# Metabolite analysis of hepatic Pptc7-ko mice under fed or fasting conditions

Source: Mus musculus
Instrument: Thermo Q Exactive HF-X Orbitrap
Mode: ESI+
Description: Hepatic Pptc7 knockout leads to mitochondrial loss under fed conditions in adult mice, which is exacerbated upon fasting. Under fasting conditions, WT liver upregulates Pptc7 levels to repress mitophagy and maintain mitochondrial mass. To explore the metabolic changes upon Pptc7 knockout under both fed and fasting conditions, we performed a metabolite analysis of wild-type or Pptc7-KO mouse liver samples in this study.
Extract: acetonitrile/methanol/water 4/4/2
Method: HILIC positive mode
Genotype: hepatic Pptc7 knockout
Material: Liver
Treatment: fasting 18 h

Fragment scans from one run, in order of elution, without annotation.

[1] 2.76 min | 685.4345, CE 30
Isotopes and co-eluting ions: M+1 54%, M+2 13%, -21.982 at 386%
670.4076: 1; 685.4347: 100

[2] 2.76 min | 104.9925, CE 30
60.0812: 51; 61.0848: 100; 94.1270: 50; 103.0545: 80

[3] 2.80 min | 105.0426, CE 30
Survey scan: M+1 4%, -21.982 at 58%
54.8972: 87; 94.0146: 100

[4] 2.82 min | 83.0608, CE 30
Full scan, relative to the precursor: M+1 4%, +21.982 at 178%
56.0501: 4; 83.0609: 100

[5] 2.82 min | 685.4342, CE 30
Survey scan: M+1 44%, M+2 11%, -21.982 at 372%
670.4114: 1; 685.4350: 100

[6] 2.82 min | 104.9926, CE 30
58.0838: 73; 60.0814: 82; 61.0848: 100; 79.0547: 83; 93.1080: 72

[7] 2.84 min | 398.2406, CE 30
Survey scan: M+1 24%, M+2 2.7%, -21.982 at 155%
398.2410: 100

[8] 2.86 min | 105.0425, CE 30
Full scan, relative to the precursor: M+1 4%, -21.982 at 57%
56.3718: 84; 71.8655: 87; 76.6557: 86; 77.3056: 83; 86.7788: 100; 100.9189: 81

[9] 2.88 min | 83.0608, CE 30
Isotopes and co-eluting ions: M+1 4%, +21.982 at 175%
56.0501: 4; 83.0609: 100

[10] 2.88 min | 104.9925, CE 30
60.0813: 100

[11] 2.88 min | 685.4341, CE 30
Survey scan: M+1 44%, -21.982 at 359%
670.4109: 1; 685.4347: 100

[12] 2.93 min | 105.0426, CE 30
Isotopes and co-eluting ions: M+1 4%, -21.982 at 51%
85.8866: 100; 94.0173: 99

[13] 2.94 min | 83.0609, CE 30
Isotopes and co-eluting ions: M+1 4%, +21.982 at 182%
56.0501: 3; 83.0609: 100

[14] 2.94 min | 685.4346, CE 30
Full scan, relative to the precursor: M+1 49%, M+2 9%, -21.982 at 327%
685.4346: 100

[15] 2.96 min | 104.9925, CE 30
61.0849: 98; 85.8884: 100

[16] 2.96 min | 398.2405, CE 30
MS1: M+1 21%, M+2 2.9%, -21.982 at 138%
398.2408: 100; 398.4341: 1

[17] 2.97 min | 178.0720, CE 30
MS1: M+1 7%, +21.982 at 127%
137.0458: 100

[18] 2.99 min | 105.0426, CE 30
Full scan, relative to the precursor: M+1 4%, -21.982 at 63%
52.9567: 78; 60.0813: 100; 87.9183: 81; 102.0983: 79

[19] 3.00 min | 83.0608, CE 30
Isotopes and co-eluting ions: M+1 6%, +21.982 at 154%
56.0501: 3; 83.0609: 100

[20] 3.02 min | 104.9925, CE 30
56.8656: 80; 58.0997: 89; 59.3006: 78; 59.6265: 85; 60.0815: 75; 63.3947: 80; 75.4124: 98; 76.3522: 87; 90.7066: 100

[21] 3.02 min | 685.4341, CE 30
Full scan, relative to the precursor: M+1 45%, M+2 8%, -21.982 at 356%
670.4114: 1; 685.4349: 100

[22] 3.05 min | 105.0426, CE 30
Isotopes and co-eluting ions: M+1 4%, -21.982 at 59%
61.0848: 100; 72.0354: 97; 85.0324: 80

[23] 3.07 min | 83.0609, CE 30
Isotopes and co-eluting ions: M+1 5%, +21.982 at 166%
56.0501: 3; 83.0609: 100

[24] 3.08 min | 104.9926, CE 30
61.0848: 95; 65.9405: 100

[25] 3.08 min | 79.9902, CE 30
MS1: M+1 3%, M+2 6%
53.0393: 100

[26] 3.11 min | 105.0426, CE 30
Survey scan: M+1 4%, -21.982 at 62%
60.0814: 95; 61.0848: 100; 67.0824: 84

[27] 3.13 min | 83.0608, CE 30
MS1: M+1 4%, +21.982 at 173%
56.0501: 3; 83.0609: 100

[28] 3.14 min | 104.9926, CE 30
56.9940: 100; 72.8939: 79; 77.0184: 93

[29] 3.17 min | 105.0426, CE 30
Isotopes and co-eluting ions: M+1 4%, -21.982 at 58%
61.0847: 100; 61.9313: 89

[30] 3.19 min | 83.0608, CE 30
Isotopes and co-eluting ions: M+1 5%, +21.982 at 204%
56.0501: 3; 83.0609: 100
